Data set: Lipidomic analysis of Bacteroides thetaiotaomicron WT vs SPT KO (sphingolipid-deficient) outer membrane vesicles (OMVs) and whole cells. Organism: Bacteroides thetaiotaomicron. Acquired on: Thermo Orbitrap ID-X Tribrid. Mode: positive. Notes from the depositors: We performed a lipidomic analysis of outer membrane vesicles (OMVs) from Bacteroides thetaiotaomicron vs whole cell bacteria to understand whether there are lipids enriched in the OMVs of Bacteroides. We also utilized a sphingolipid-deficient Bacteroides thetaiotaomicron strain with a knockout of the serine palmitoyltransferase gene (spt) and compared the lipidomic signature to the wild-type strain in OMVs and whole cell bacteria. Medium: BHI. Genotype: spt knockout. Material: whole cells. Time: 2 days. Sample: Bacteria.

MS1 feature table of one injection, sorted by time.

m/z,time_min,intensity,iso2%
288.253,2.78,1.3e5,-
275.241,2.78,6.2e4,-
652.412,2.79,1.2e5,6
696.438,2.84,8.5e4,-
740.464,2.88,6.3e4,-
286.238,2.89,1.2e5,-
256.227,2.92,1.5e5,-
402.250,2.92,5.8e4,-
322.259,2.93,5.3e4,-
318.264,2.95,1.9e5,-
300.253,2.95,5.0e4,-
445.288,2.97,6.9e4,-
243.120,3.00,1.7e5,-
467.301,3.00,7.0e4,-
265.097,3.00,4.9e4,-
489.315,3.03,7.4e4,-
318.264,3.03,1.5e5,-
300.253,3.03,5.0e4,-
398.238,3.04,5.9e4,-
511.327,3.05,7.1e4,-
533.341,3.07,6.2e4,-
345.188,3.08,5.3e4,-
270.243,3.08,2.5e5,-
323.206,3.08,2.1e5,-
302.269,3.08,2.0e5,-
353.145,3.13,6.4e4,-
384.259,3.14,9.7e4,-
367.233,3.14,8.5e4,-
304.248,3.14,5.2e4,-
243.120,3.14,2.8e5,-
331.209,3.15,6.6e4,-
336.274,3.16,6.8e4,-
222.146,3.17,6.5e4,-
257.136,3.17,6.2e4,-
254.173,3.18,2.0e5,-
332.280,3.18,9.1e4,-
456.280,3.18,6.5e4,-
828.927,3.20,1.4e5,-
500.307,3.21,5.9e4,-
420.259,3.22,5.3e4,-
388.234,3.24,1.5e5,-
254.223,3.25,1.0e5,-
688.372,3.25,9.4e4,-
236.168,3.25,5.8e4,-
442.301,3.25,2.0e5,-
470.296,3.25,7.8e4,-
410.275,3.25,6.2e4,-
466.228,3.26,1.3e5,-
464.286,3.26,1.0e5,-
449.202,3.26,7.4e4,-
588.359,3.26,5.8e4,-
471.184,3.26,5.4e4,-
514.322,3.27,1.4e5,-
284.258,3.28,2.6e5,-
316.285,3.28,1.9e5,-
454.301,3.28,1.8e5,-
266.173,3.28,1.2e5,-
257.136,3.29,5.2e4,-
558.349,3.29,1.9e5,-
508.312,3.29,1.3e5,-
236.072,3.29,6.4e4,-
385.177,3.30,1.0e5,-
731.858,3.30,8.6e4,-
249.196,3.30,6.3e4,-
416.229,3.31,5.0e4,-
602.375,3.31,1.8e5,-
552.338,3.31,1.3e5,-
249.066,3.32,6.4e4,-
646.401,3.33,1.4e5,-
398.275,3.33,2.3e5,-
596.364,3.33,1.1e5,-
362.160,3.34,2.6e5,-
690.428,3.34,1.0e5,-
367.115,3.34,5.9e4,-
350.290,3.34,5.3e4,-
399.178,3.35,3.1e5,-
381.249,3.35,1.8e5,-
337.198,3.35,8.0e4,-
734.454,3.35,5.1e4,-
640.391,3.35,7.9e4,-
674.433,3.36,2.5e5,12
346.295,3.36,6.3e4,-
575.337,3.36,5.5e4,-
442.301,3.37,2.8e5,-
509.352,3.37,1.3e5,-
257.136,3.37,1.3e5,-
684.417,3.37,7.2e4,-
718.459,3.37,1.2e5,-
241.141,3.37,1.1e5,-
425.275,3.37,6.7e4,-
371.062,3.37,5.2e4,-
794.511,3.38,1.3e5,11
366.107,3.39,8.7e4,-
389.251,3.39,8.4e4,-
426.074,3.39,5.6e4,-
236.162,3.39,2.4e5,-
261.110,3.40,2.3e5,-
557.221,3.40,9.1e4,-
717.388,3.41,1.1e5,-
535.239,3.41,6.7e4,-
345.085,3.41,7.9e4,-
357.188,3.43,6.1e4,-
238.178,3.44,1.3e5,-
268.238,3.44,1.3e5,-
406.186,3.44,1.2e5,-
356.280,3.44,7.7e4,-
941.036,3.44,7.3e4,-
368.264,3.45,1.4e5,-
330.300,3.45,1.3e5,-
298.274,3.45,1.3e5,-
267.243,3.45,5.1e4,-
316.285,3.45,3.5e5,-
351.238,3.45,1.0e5,-
396.259,3.45,8.0e4,-
369.071,3.45,5.7e4,-
377.037,3.45,4.9e4,-
280.188,3.46,1.4e5,-
293.085,3.46,1.3e5,-
227.070,3.46,8.1e4,-
473.272,3.47,1.3e5,-
847.448,3.47,8.1e4,-
588.396,3.47,5.4e4,-
652.866,3.47,3.3e5,-
227.212,3.47,1.1e5,-
632.422,3.47,5.8e4,-
752.943,3.47,5.4e4,-
258.243,3.47,4.9e4,-
373.186,3.48,2.2e5,-
360.311,3.49,2.0e5,-
328.285,3.49,1.1e5,-
249.055,3.49,5.6e4,-
255.157,3.49,5.2e4,-
254.173,3.49,1.5e5,-
390.212,3.49,8.1e4,-
307.096,3.49,6.8e4,-
643.257,3.50,1.5e5,-
566.281,3.50,1.1e5,-
456.317,3.51,2.0e5,-
501.267,3.51,1.7e5,-
294.204,3.51,6.9e4,-
292.227,3.53,7.3e4,-
922.542,3.53,7.6e4,-
285.064,3.53,5.8e4,-
244.191,3.54,2.2e5,-
258.206,3.54,1.8e5,-
208.170,3.54,1.1e5,-
240.196,3.54,1.0e5,-
259.190,3.54,6.8e4,-
241.180,3.54,5.9e4,-
334.201,3.55,1.6e5,-
273.206,3.55,7.2e4,-
255.159,3.55,6.0e4,-
544.369,3.55,5.4e4,-
211.169,3.56,3.3e5,-
425.311,3.56,2.3e5,-
298.178,3.56,1.2e5,-
229.180,3.56,7.8e4,-
880.955,3.56,6.7e4,-
242.211,3.56,4.9e4,-
872.972,3.57,1.2e5,-
869.965,3.57,9.4e4,-
385.218,3.57,8.2e4,-
588.396,3.57,6.7e4,-
266.152,3.57,5.6e4,-
404.337,3.57,1.7e5,-
312.290,3.57,1.0e5,-
441.189,3.57,6.6e4,-
632.422,3.57,6.1e4,-
729.294,3.58,2.8e5,-
765.366,3.58,9.0e4,-
487.288,3.58,5.9e4,-
676.448,3.58,5.2e4,-
652.318,3.59,2.5e5,-
602.411,3.59,1.8e5,-
252.193,3.59,1.4e5,-
646.438,3.59,1.4e5,-
580.297,3.59,7.3e4,-
230.212,3.59,5.1e4,-
451.230,3.60,2.6e5,-
309.167,3.60,2.2e5,-
287.185,3.60,1.7e5,-
294.204,3.60,1.6e5,-
429.248,3.60,1.4e5,-
374.327,3.60,1.3e5,-
690.464,3.60,7.6e4,-
342.300,3.60,7.5e4,-
262.178,3.60,6.1e4,-
426.306,3.61,2.2e5,-
223.133,3.61,9.0e4,-
300.157,3.61,8.7e4,-
371.239,3.61,6.9e4,-
411.238,3.61,6.5e4,-
233.154,3.61,5.6e4,-
409.280,3.61,5.3e4,-
529.262,3.61,2.1e5,-
354.212,3.61,8.1e4,-
534.254,3.61,7.4e4,-
449.253,3.61,7.2e4,-
237.233,3.61,6.6e4,-
243.084,3.61,6.1e4,-
